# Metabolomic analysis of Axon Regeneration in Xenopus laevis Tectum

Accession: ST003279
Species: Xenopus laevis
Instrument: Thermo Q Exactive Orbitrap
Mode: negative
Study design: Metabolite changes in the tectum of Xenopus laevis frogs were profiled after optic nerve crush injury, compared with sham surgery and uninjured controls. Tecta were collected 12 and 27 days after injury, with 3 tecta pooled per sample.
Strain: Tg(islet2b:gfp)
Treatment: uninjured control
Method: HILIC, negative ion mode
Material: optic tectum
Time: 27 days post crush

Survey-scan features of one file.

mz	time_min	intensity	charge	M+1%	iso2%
130.9282	5.46	5.0e4	-	-	-
210.9315	5.46	4.7e4	-	-	-
100.9250	5.46	4.5e4	-	-	-
170.8328	5.46	4.5e4	-	-	-
118.8988	5.46	4.4e4	-	-	-
167.8339	5.46	4.3e4	-	-	-
152.8831	5.46	4.2e4	-	-	-
196.9467	5.46	4.2e4	-	-	-
140.9854	5.46	4.2e4	-	-	-
187.9264	5.46	4.1e4	-	-	-
110.8980	5.46	4.1e4	-	-	-
170.8632	5.46	4.0e4	-	-	-
215.8768	5.46	3.8e4	-	-	-
120.9269	5.46	3.6e4	-	-	-
182.0221	5.46	3.5e4	-	-	-
168.8359	5.46	3.5e4	-	-	-
173.8570	5.46	3.5e4	-	-	-
176.9129	5.46	3.4e4	-	-	-
138.0190	5.46	3.3e4	-	-	-
182.9882	5.46	3.2e4	-	-	-
238.9318	5.46	3.2e4	-	-	-
174.9336	5.46	3.1e4	-	-	-
186.9178	5.46	3.1e4	-	-	-
161.9179	5.46	3.1e4	-	-	-
130.9567	5.46	3.1e4	-	-	-
172.8602	5.46	3.1e4	-	-	-
75.0076	5.46	3.0e4	-	-	-
162.9119	5.46	2.9e4	-	-	-
148.8943	5.46	2.9e4	-	-	-
383.1577	5.46	2.9e4	-	-	-
321.2111	5.46	2.8e4	-	-	-
177.8976	5.46	2.8e4	-	-	-
228.9031	5.46	2.7e4	-	-	-
146.9383	5.46	2.6e4	-	-	-
215.8683	5.46	2.6e4	-	-	-
140.9120	5.46	2.6e4	-	-	-
196.9014	5.46	2.6e4	-	-	-
127.0004	5.46	2.5e4	-	-	-
119.9461	5.46	2.5e4	-	-	-
129.9750	5.46	2.5e4	-	-	-
163.9214	5.46	2.4e4	-	-	-
89.0234	5.46	2.4e4	-	-	-
173.8686	5.46	2.3e4	-	-	-
162.9022	5.46	2.3e4	-	-	-
187.9415	5.46	2.1e4	-	-	-
105.9595	5.46	2.0e4	-	-	-
254.9059	5.46	2.0e4	-	-	-
164.9268	5.46	2.0e4	-	-	-
172.8297	5.46	2.0e4	-	-	-
264.9349	5.46	1.8e4	-	-	-
244.0960	5.46	1.8e4	-	-	-
114.9889	5.46	1.8e4	-	-	-
293.0899	5.46	1.8e4	-	-	-
264.1358	5.46	1.7e4	-	-	-
166.8602	5.46	1.7e4	-	-	-
301.8637	5.46	1.7e4	-	-	-
203.9366	5.46	1.6e4	-	-	-
231.0711	5.46	1.6e4	-	-	-
218.8741	5.46	1.6e4	-	-	-
121.0285	5.46	1.6e4	-	-	-
183.9199	5.46	1.6e4	-	-	-
183.8975	5.46	1.5e4	-	-	-
230.9000	5.46	1.5e4	-	-	-
182.8997	5.46	1.5e4	-	-	-
101.9231	5.46	1.5e4	-	-	-
174.8866	5.46	1.4e4	-	-	-
297.9595	5.46	1.4e4	-	-	-
219.0904	5.46	1.3e4	-	-	-
287.1519	5.46	1.3e4	-	-	-
210.8422	5.46	1.3e4	-	-	-
172.8315	5.46	1.3e4	-	-	-
234.8486	5.46	1.2e4	-	-	-
259.0504	5.46	1.2e4	-	-	-
266.9759	5.46	1.2e4	-	-	-
184.0193	5.46	1.2e4	-	-	-
149.9362	5.46	1.2e4	-	-	-
144.9179	5.46	1.1e4	-	-	-
293.1766	5.46	1.0e4	-	-	-
116.0344	5.46	1.0e4	-	-	-
164.8389	5.46	1.0e4	-	-	-
188.9715	5.46	9.8e3	-	-	-
244.8772	5.46	9.1e3	-	-	-
239.9037	5.46	8.8e3	-	-	-
223.0836	5.46	8.4e3	-	-	-
105.0183	5.47	2.5e5	-	-	-
221.0529	5.47	2.4e5	-	-	-
194.9057	5.47	2.0e5	-	-	-
208.9344	5.47	9.7e4	-	-	-
229.8749	5.47	3.9e4	-	-	-
185.0758	5.47	2.0e4	-	-	-
256.9198	5.47	1.8e4	-	-	-
136.1066	5.47	1.2e4	-	-	-
175.8656	5.47	1.2e4	-	-	-
789.5755	5.47	1.2e4	-	-	-
264.9787	5.47	1.1e4	-	-	-
210.9006	5.47	9.3e3	-	-	-
272.8835	5.47	8.5e3	-	-	-
188.8970	5.47	8.3e3	-	-	-
286.9122	5.49	1.4e4	-	-	-
138.8892	5.51	1.8e4	-	-	-
135.8939	5.59	1.2e5	-	-	-
189.9206	5.59	7.2e4	-	-	-
116.9199	5.63	2.0e5	-	-	-
132.8993	5.63	1.9e5	-	-	-
132.8670	5.63	1.7e5	-	-	-
179.8918	5.63	1.1e5	-	-	-
117.9277	5.63	1.1e5	-	-	-
134.8641	5.63	1.0e5	-	-	-
84.9500	5.63	9.8e4	-	-	-
104.9528	5.63	9.2e4	-	-	-
307.9906	5.63	8.6e4	-	-	-
113.9252	5.63	8.2e4	-	-	-
160.9177	5.63	7.6e4	-	-	-
118.9232	5.63	7.5e4	-	-	-
158.9384	5.63	7.2e4	-	-	-
172.0835	5.63	6.9e4	-	-	-
134.8653	5.63	6.8e4	-	-	-
123.9011	5.63	6.6e4	-	-	-
117.9181	5.63	5.2e4	-	-	-
134.8961	5.63	5.2e4	-	-	-
248.0721	5.63	4.8e4	-	-	-
114.9331	5.63	4.7e4	-	-	-
117.9354	5.63	4.1e4	-	-	-
156.0558	5.63	4.0e4	-	-	-
160.8414	5.63	3.2e4	-	-	-
130.9281	5.63	3.1e4	-	-	-
94.9239	5.63	3.0e4	-	-	-
118.9297	5.63	2.6e4	-	-	-
162.9022	5.63	2.6e4	-	-	-
189.9312	5.63	2.2e4	-	-	-
383.1577	5.63	2.0e4	-	-	-
75.0075	5.63	1.9e4	-	-	-
190.9280	5.63	1.8e4	-	-	-
88.0028	5.63	1.8e4	-	-	-
172.1110	5.63	1.8e4	-	-	-
89.0233	5.63	1.7e4	-	-	-
138.0188	5.63	1.7e4	-	-	-
101.9403	5.63	1.4e4	-	-	-
230.0075	5.63	1.1e4	-	-	-
386.0752	5.63	7.9e3	-	-	-
789.5411	5.66	8.1e3	-	-	-
94.9894	5.68	9.4e3	-	-	-
132.8993	5.70	2.3e5	-	-	-
117.9276	5.70	2.0e5	-	-	-
133.9227	5.70	1.6e5	-	-	-
269.0381	5.70	1.5e5	-	-	-
318.0191	5.70	1.4e5	1	11	-
131.9147	5.70	1.2e5	-	-	-
123.9011	5.70	1.0e5	-	-	-
158.9384	5.70	1.0e5	-	-	-
172.0912	5.70	9.5e4	-	-	-
118.9232	5.70	8.8e4	-	-	-
114.9330	5.70	8.4e4	-	-	-
117.9181	5.70	8.1e4	-	-	-
248.0720	5.70	7.2e4	-	-	-
172.0904	5.70	6.8e4	-	-	-
100.9323	5.70	6.8e4	-	-	-
144.9259	5.70	5.8e4	-	-	-
194.9055	5.70	5.7e4	-	-	-
236.0327	5.70	5.3e4	-	-	-
118.9259	5.70	5.2e4	-	-	-
156.0560	5.70	5.0e4	-	-	-
244.9855	5.70	4.5e4	-	-	-
138.8891	5.70	4.1e4	-	-	-
173.9256	5.70	3.8e4	-	-	-
125.8982	5.70	3.4e4	-	-	-
201.1224	5.70	3.3e4	-	-	-
296.8907	5.70	3.2e4	-	-	-
107.9927	5.70	2.8e4	-	-	-
117.9239	5.70	2.8e4	-	-	-
105.0367	5.70	2.7e4	-	-	-
114.0164	5.70	2.7e4	-	-	-
219.9918	5.70	2.4e4	-	-	-
121.0285	5.70	2.3e4	-	-	-
298.0662	5.70	2.3e4	-	-	-
100.9248	5.70	2.3e4	-	-	-
289.0409	5.70	2.2e4	-	-	-
172.9573	5.70	2.2e4	-	-	-
285.0020	5.70	2.1e4	-	-	-
232.0852	5.70	2.1e4	-	-	-
297.9595	5.70	2.0e4	-	-	-
167.9312	5.70	1.9e4	-	-	-
119.9460	5.70	1.9e4	-	-	-
218.8740	5.70	1.9e4	-	-	-
364.8781	5.70	1.7e4	-	-	-
218.9288	5.70	1.6e4	-	-	-
287.1518	5.70	1.6e4	-	-	-
183.9197	5.70	1.6e4	-	-	-
159.9386	5.70	1.5e4	-	-	-
268.0347	5.70	1.4e4	-	-	-
288.8590	5.70	1.4e4	-	-	-
296.9410	5.70	1.4e4	-	-	-
87.7247	5.70	1.3e4	-	-	-
789.5229	5.70	1.3e4	-	-	-
382.1641	5.70	1.2e4	-	-	-
152.8830	5.70	1.2e4	-	-	-
169.0533	5.70	1.1e4	-	-	-
87.7259	5.70	1.1e4	-	-	-
260.0389	5.70	1.1e4	-	-	-
375.1479	5.70	1.1e4	-	-	-
